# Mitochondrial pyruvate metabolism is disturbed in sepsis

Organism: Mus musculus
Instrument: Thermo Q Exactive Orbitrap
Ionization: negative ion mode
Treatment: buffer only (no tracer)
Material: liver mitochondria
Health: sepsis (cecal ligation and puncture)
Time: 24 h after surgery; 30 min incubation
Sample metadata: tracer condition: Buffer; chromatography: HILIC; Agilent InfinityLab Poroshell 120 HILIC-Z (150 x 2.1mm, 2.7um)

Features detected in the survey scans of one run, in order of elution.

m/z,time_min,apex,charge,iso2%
428.312,28.09,6.0e5,-,-
383.290,28.10,6.0e5,-,-
360.237,28.11,1.3e6,1,-
281.222,28.12,8.5e6,1,-
291.159,28.12,8.0e5,-,-
341.242,28.13,6.8e6,1,-
317.198,28.13,9.5e5,-,-
340.303,28.13,7.0e5,-,-
318.182,28.14,3.2e6,-,-
320.180,28.14,1.0e6,-,-
384.237,28.14,9.7e5,-,-
246.113,28.14,8.9e5,-,-
400.269,28.14,5.6e5,-,-
385.233,28.14,5.0e5,-,-
253.180,28.14,4.7e5,-,-
262.180,28.15,1.2e6,-,-
268.227,28.15,8.4e5,-,-
370.222,28.15,5.3e5,-,-
329.251,28.15,4.8e5,-,-
509.359,28.16,8.7e5,-,-
279.195,28.17,3.5e6,1,-
343.230,28.17,3.4e6,1,-
139.076,28.17,3.2e6,-,-
248.165,28.18,1.1e7,1,-
299.233,28.18,5.0e6,1,-
456.307,28.18,5.4e5,-,-
315.264,28.18,4.8e5,-,-
335.209,28.19,6.2e5,-,-
412.317,28.19,5.3e5,-,-
316.211,28.19,4.9e5,-,-
405.259,28.19,4.9e5,-,-
286.229,28.20,6.2e5,-,-
409.306,28.21,7.9e6,1,-
328.248,28.21,2.6e6,-,-
368.243,28.21,1.6e6,1,-
265.180,28.21,7.8e5,-,-
346.249,28.21,4.8e5,-,-
437.337,28.21,4.5e5,-,-
414.369,28.22,7.1e5,-,-
126.092,28.22,5.3e5,-,-
396.293,28.22,5.0e5,-,-
285.225,28.23,7.1e6,-,-
330.227,28.23,3.3e6,1,-
337.237,28.23,7.9e5,-,-
241.180,28.24,2.8e6,-,-
141.092,28.26,1.2e7,-,-
345.245,28.26,5.2e6,-,-
310.237,28.26,2.4e6,1,-
252.160,28.26,2.3e6,1,-
319.186,28.26,5.7e5,-,-
422.301,28.26,4.8e5,-,-
320.198,28.27,4.3e6,1,32
498.289,28.27,5.4e5,-,-
427.280,28.30,2.1e6,1,-
279.207,28.30,2.1e6,-,-
511.375,28.30,9.0e5,1,-
296.222,28.31,8.4e5,-,-
469.328,28.32,7.6e5,-,-
419.104,28.33,8.7e5,-,-
313.077,28.33,6.4e5,-,-
257.211,28.33,4.8e5,-,-
463.317,28.34,1.4e6,1,-
264.196,28.36,2.3e6,1,-
371.253,28.37,3.4e6,1,-
183.139,28.37,1.1e6,-,-
361.236,28.37,1.1e6,-,-
481.280,28.37,6.5e5,-,-
361.269,28.37,5.9e5,-,-
169.017,28.38,2.1e6,-,-
359.082,28.38,6.4e5,-,-
251.152,28.39,5.7e5,-,-
407.290,28.42,1.3e6,1,-
400.215,28.42,4.6e5,-,-
371.326,28.44,4.0e6,1,-
425.301,28.45,2.7e6,-,-
314.232,28.45,8.4e5,-,-
351.263,28.46,1.0e7,1,-
358.258,28.46,3.3e6,1,-
128.108,28.46,1.9e6,-,-
222.149,28.46,9.9e5,-,-
484.411,28.47,5.2e5,-,-
426.304,28.48,7.0e5,-,-
355.295,28.48,6.2e5,-,-
392.363,28.50,5.7e5,-,-
185.154,28.52,3.1e6,-,-
387.240,28.52,6.1e5,-,-
266.211,28.53,1.2e7,1,-
354.172,28.53,2.7e6,1,-
393.274,28.53,1.7e6,1,-
302.188,28.53,1.5e6,-,-
281.211,28.53,8.4e5,-,-
453.296,28.53,6.2e5,-,-
304.185,28.53,5.2e5,-,-
302.232,28.54,1.2e6,-,-
94.981,28.54,5.8e5,-,-
316.194,28.54,4.7e5,-,-
272.222,28.55,4.8e5,-,-
363.263,28.57,1.1e6,-,-
435.322,28.57,4.6e5,-,-
362.195,28.57,4.6e5,-,-
328.239,28.58,1.2e6,-,-
221.154,28.58,9.3e5,-,-
233.154,28.60,3.6e6,1,-
346.200,28.60,2.6e6,1,-
279.195,28.60,9.3e5,-,-
349.284,28.60,6.6e5,-,-
326.242,28.60,5.4e5,-,-
411.285,28.61,2.1e6,-,-
477.333,28.61,1.8e6,1,-
423.285,28.61,1.1e6,1,-
451.317,28.61,7.6e5,-,-
350.232,28.63,1.9e6,1,-
322.237,28.63,8.3e5,-,-
309.253,28.63,8.0e5,-,-
311.221,28.64,1.3e6,-,-
423.321,28.66,9.5e5,1,-
401.301,28.66,6.1e5,-,-
354.263,28.67,1.6e6,-,-
347.149,28.67,9.4e5,-,-
453.288,28.67,5.4e5,-,-
412.288,28.67,4.8e5,-,-
266.147,28.68,1.4e6,-,-
368.152,28.68,6.3e5,-,-
96.960,28.69,8.4e5,-,-
295.238,28.69,6.9e5,-,-
96.960,28.69,6.2e5,-,-
429.332,28.70,4.5e5,-,-
338.268,28.71,6.5e5,-,-
429.296,28.72,1.3e6,1,-
398.290,28.73,1.1e6,-,-
197.154,28.73,3.2e6,-,-
299.233,28.73,2.8e6,1,-
415.316,28.73,1.3e6,-,-
265.153,28.73,9.2e5,-,-
368.327,28.73,5.5e5,-,-
384.274,28.74,9.6e5,-,-
379.259,28.74,6.8e5,-,-
356.188,28.74,6.3e5,-,-
408.274,28.77,4.8e5,-,-
262.180,28.79,1.1e6,-,-
444.307,28.79,9.9e5,-,-
419.254,28.79,5.9e5,-,-
457.327,28.80,5.1e5,-,-
400.289,28.81,6.1e5,-,-
353.251,28.81,5.6e5,-,-
267.196,28.82,9.2e6,1,-
436.317,28.82,1.6e6,1,-
357.274,28.82,1.5e6,1,-
370.258,28.82,1.3e6,1,-
245.154,28.82,7.1e5,-,-
384.285,28.82,6.5e5,-,-
352.247,28.84,2.7e6,-,-
399.285,28.84,2.7e6,-,-
291.195,28.84,6.7e5,-,-
254.248,28.84,5.9e5,-,-
480.344,28.84,5.6e5,-,-
247.170,28.85,6.7e5,-,-
361.211,28.85,5.0e5,-,-
439.353,28.86,5.3e5,-,-
393.347,28.89,6.7e6,-,-
429.324,28.91,1.3e6,-,-
453.369,28.92,8.8e6,1,4
402.231,28.92,7.8e5,1,-
394.351,28.93,1.7e6,1,-
243.196,28.96,5.6e6,1,-
343.295,28.96,4.6e5,-,-
271.227,28.98,3.4e6,1,-
346.258,28.98,1.1e6,-,-
332.221,28.98,6.9e5,-,-
130.944,28.99,1.3e7,-,-
497.323,29.00,4.7e5,-,-
466.365,29.02,5.4e5,-,-
437.338,29.03,1.3e6,1,-
392.243,29.03,1.0e6,-,-
295.226,29.04,6.0e6,1,-
578.491,29.04,6.0e5,-,-
221.154,29.06,2.2e6,1,-
311.269,29.07,1.0e6,-,-
199.170,29.08,6.5e6,1,-
441.296,29.08,1.5e6,1,-
465.333,29.09,1.7e6,1,-
347.232,29.09,5.9e5,-,-
475.317,29.09,5.8e5,-,-
433.306,29.11,2.0e6,1,-
493.328,29.11,5.0e5,-,-
309.182,29.13,4.4e5,-,-
425.301,29.15,8.9e6,1,-
309.163,29.15,5.2e5,-,-
258.206,29.15,5.0e5,-,-
401.256,29.17,1.3e6,-,-
279.162,29.18,6.8e5,-,-
310.176,29.19,9.6e6,-,-
340.247,29.19,1.0e6,-,-
234.113,29.19,8.2e5,-,-
400.306,29.19,5.0e5,-,-
336.253,29.19,1.3e6,-,-
313.237,29.19,7.9e5,-,-
285.225,29.20,8.5e5,-,-
328.248,29.21,5.4e6,1,-
367.295,29.21,5.8e5,-,-
268.227,29.23,1.6e6,-,-
278.223,29.23,7.3e5,-,-
371.290,29.24,8.3e6,1,-
284.222,29.24,4.6e6,-,-
330.227,29.24,1.6e6,1,-
343.226,29.24,8.7e5,-,-
488.349,29.24,6.9e5,-,-
427.280,29.25,2.8e6,-,-
252.160,29.25,1.9e6,-,-
403.236,29.25,6.5e5,-,-
325.284,29.25,4.9e5,-,-
334.237,29.26,1.7e6,1,-
385.305,29.27,1.2e6,-,-
423.285,29.28,1.2e6,-,-
447.322,29.28,7.8e5,-,-
428.284,29.28,7.0e5,-,-
412.269,29.32,1.4e6,1,-
451.353,29.32,6.0e5,-,-
312.170,29.33,5.1e6,-,-
365.279,29.33,2.1e6,-,-
355.203,29.33,7.6e5,1,-
309.253,29.33,4.4e5,-,-
319.226,29.34,8.2e6,1,-
491.348,29.37,5.8e5,-,-
366.283,29.37,4.6e5,-,-
313.163,29.38,1.3e6,1,-
293.211,29.39,3.1e6,1,-
387.293,29.39,8.8e5,-,-
441.332,29.40,6.6e5,-,-
270.207,29.41,1.3e6,-,-
369.274,29.42,4.0e6,1,-
247.170,29.42,1.4e6,-,-
269.211,29.42,1.3e7,1,-
386.289,29.42,4.2e6,-,-
405.251,29.44,4.8e5,-,-
401.337,29.45,7.1e5,-,-
297.242,29.48,3.0e6,1,-
317.210,29.48,5.4e5,-,-
199.170,29.50,6.2e6,1,-
250.144,29.50,5.5e6,-,-
414.332,29.50,7.0e5,-,-
210.150,29.51,8.8e6,1,-
357.274,29.51,3.9e6,1,-
542.454,29.51,4.7e5,-,-
595.289,29.52,2.5e6,-,-
213.186,29.52,2.4e6,1,-
251.147,29.53,8.0e5,-,-
257.211,29.53,5.8e5,-,-
341.126,29.54,1.9e6,-,-
337.284,29.54,1.7e6,1,-
596.292,29.55,6.8e5,-,-
536.407,29.55,6.3e5,1,-
643.288,29.55,5.0e5,-,-
485.278,29.56,1.1e7,1,5
449.301,29.56,2.0e6,1,-
384.220,29.56,1.3e6,-,-
359.253,29.57,7.4e5,-,-
320.305,29.58,1.2e6,-,-
237.185,29.59,2.8e6,1,-
366.263,29.59,8.3e5,-,-
529.305,29.60,4.8e6,1,5
544.268,29.60,1.8e6,1,-
295.201,29.60,1.8e6,1,-
430.328,29.60,1.1e6,-,-
568.268,29.61,2.9e6,1,-
321.242,29.61,7.7e5,-,-
99.009,29.61,7.6e5,-,-
479.385,29.61,6.9e5,-,-
99.009,29.64,8.2e5,-,-
507.273,29.65,6.5e6,1,5
352.247,29.65,1.6e6,1,-
421.306,29.65,9.4e5,-,-
555.273,29.65,2.7e6,1,-
573.332,29.65,2.6e6,1,-
168.176,29.65,7.3e5,-,-
531.273,29.65,5.5e5,-,-
272.222,29.66,2.8e6,1,-
617.358,29.67,1.4e6,1,-
380.326,29.67,5.2e5,-,-
362.253,29.68,2.1e6,1,-
262.180,29.68,7.4e5,-,-
479.264,29.68,5.6e5,-,-
340.247,29.69,1.7e6,1,-
324.253,29.69,1.1e6,-,-
439.317,29.69,1.0e6,1,-
661.383,29.69,8.4e5,-,-
415.353,29.69,4.9e5,-,-
269.186,29.69,4.8e5,-,-
503.264,29.70,7.2e5,-,-
205.159,29.71,5.0e6,1,-
165.041,29.71,7.0e5,-,-
386.235,29.71,5.0e5,-,-
408.220,29.72,6.5e5,-,-
331.203,29.73,5.6e5,-,-
379.295,29.75,9.6e5,-,-
360.227,29.75,6.1e5,-,-
455.264,29.76,9.2e5,1,-
453.285,29.76,6.5e5,-,-
192.139,29.76,5.8e5,-,-
305.211,29.76,5.0e5,-,-
139.076,29.78,2.1e6,-,-
413.301,29.80,1.2e7,-,-
453.332,29.80,1.8e6,-,-
421.378,29.80,5.1e5,-,-
627.503,29.81,4.6e5,-,-
346.248,29.82,1.2e6,-,-
343.226,29.82,7.1e5,-,-
213.197,29.82,4.5e5,-,-
414.304,29.83,3.0e6,-,-
389.256,29.83,2.1e6,-,-
437.107,29.83,1.3e6,-,-
99.009,29.83,8.1e5,-,-
391.253,29.83,5.6e5,-,-
439.104,29.83,5.1e5,-,-
482.359,29.83,4.6e5,-,-
249.185,29.84,3.9e6,1,-
269.211,29.84,2.1e6,-,-
399.285,29.84,1.0e6,-,-
454.336,29.84,5.2e5,-,-
414.285,29.85,9.3e5,-,-
435.358,29.85,6.7e5,-,-
621.305,29.87,1.1e6,-,-
301.059,29.87,5.8e5,-,-
347.268,29.87,4.9e5,-,-
330.227,29.88,1.1e6,-,-
429.332,29.88,4.9e5,-,-
227.212,29.88,5.9e5,-,-
434.310,29.89,5.0e5,-,-
320.198,29.90,8.4e5,-,-
297.253,29.92,6.9e5,-,-
463.148,29.92,6.2e5,-,-
402.129,29.92,4.7e5,-,-
296.222,29.93,2.9e6,1,-
433.306,29.93,1.9e6,-,-
485.359,29.93,1.4e6,1,-
393.292,29.93,5.1e5,-,-
293.186,29.93,4.4e5,-,-
397.306,29.94,1.8e6,-,-
461.151,29.95,4.9e6,1,-
337.204,29.96,1.1e7,1,-
467.349,29.96,1.5e6,1,-
361.247,29.96,4.6e5,-,-
225.185,29.97,1.2e7,1,-
299.258,29.97,2.0e6,-,-
571.289,29.98,7.1e6,1,5
401.129,29.99,2.6e6,-,-
441.285,29.99,7.9e5,1,-
550.459,29.99,7.3e5,1,-
342.263,30.00,1.4e6,-,-
407.327,30.00,9.2e5,-,-
496.268,30.05,1.3e6,1,-
483.343,30.05,1.1e6,1,-
356.234,30.05,6.0e5,-,-
531.317,30.06,6.5e5,-,-
320.258,30.06,4.7e5,-,-
380.279,30.07,6.0e6,1,-
505.301,30.07,1.4e6,1,-
386.235,30.07,9.9e5,1,-
434.236,30.08,4.9e6,1,-
483.272,30.08,2.2e6,1,-
376.269,30.08,1.9e6,-,-
424.306,30.08,4.8e5,-,-
368.279,30.09,9.7e5,-,-
284.222,30.10,1.0e7,1,-
458.236,30.10,7.4e5,-,-
393.293,30.11,4.9e5,-,-
385.342,30.11,4.7e5,-,-
509.288,30.11,5.1e6,1,-
381.230,30.12,8.4e6,1,4
299.233,30.12,3.5e6,1,-
339.198,30.13,1.1e7,1,-
369.274,30.13,2.7e6,1,-
321.242,30.13,2.0e6,1,-
653.301,30.13,6.3e5,-,-
351.252,30.14,1.7e6,1,-
429.296,30.14,1.3e6,1,-
345.241,30.16,5.4e6,1,-
99.009,30.16,8.7e5,-,-
405.310,30.16,6.2e5,-,-
341.194,30.16,4.9e5,-,-
142.124,30.17,4.0e6,1,-
597.305,30.17,3.0e6,1,-
197.154,30.17,1.6e6,-,-
213.074,30.17,5.7e5,-,-
386.290,30.19,1.2e6,-,-
405.286,30.19,1.1e6,1,-
376.261,30.20,2.1e6,1,35
425.256,30.22,4.7e6,1,4
686.539,30.22,6.9e5,1,-
402.312,30.23,7.4e5,-,-
388.284,30.24,5.3e5,-,-
393.310,30.25,1.8e6,-,-
370.342,30.25,7.5e5,-,-
392.290,30.26,6.3e6,-,-
430.364,30.26,2.4e6,1,-
275.200,30.26,1.8e6,1,-
478.328,30.26,6.2e5,-,-
212.069,30.26,4.9e5,-,-
418.306,30.27,5.9e5,-,-
487.354,30.27,5.7e5,-,-
